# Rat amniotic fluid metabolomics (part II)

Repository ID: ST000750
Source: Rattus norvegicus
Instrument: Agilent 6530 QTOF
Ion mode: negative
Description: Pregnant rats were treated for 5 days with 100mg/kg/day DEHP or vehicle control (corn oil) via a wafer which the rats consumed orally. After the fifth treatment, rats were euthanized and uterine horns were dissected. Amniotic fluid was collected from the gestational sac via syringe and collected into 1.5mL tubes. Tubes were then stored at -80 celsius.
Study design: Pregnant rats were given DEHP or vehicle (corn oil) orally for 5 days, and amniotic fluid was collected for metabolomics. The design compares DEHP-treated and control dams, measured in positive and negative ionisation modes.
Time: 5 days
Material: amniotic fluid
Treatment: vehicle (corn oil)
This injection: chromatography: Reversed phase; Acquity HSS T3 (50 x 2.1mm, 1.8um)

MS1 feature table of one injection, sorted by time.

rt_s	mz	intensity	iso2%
499	230.956	1.0e3	-
500	755.360	9.5e2	-
501	744.371	3.1e3	-
501	197.023	1.2e3	-
501	161.047	1.1e3	-
502	175.959	1.1e3	-
503	171.066	1.5e3	-
505	232.916	1.6e3	-
506	175.052	2.0e3	-
507	456.200	1.5e3	-
507	488.225	1.4e3	-
507	472.083	1.0e3	-
508	549.096	1.8e3	-
508	611.067	1.7e3	-
508	473.075	1.0e3	-
508	539.069	1.0e3	-
508	782.244	3.6e3	-
508	476.095	3.6e3	-
508	771.217	2.6e3	56
508	465.065	2.5e3	-
508	849.232	1.3e3	-
510	765.203	1.1e3	-
510	816.140	5.2e3	80
510	391.139	5.1e3	-
510	239.144	4.9e3	-
510	569.146	2.6e3	-
510	505.976	2.6e3	98
510	445.061	2.2e3	-
510	443.105	2.0e3	-
510	831.228	1.9e3	-
510	143.086	1.6e3	-
510	779.243	1.5e3	-
511	435.163	1.8e3	-
511	710.249	1.6e3	-
511	347.306	1.5e3	-
511	755.245	1.5e3	-
511	491.063	1.3e3	-
511	459.122	1.1e3	-
511	221.134	1.0e3	-
511	740.230	9.3e2	-
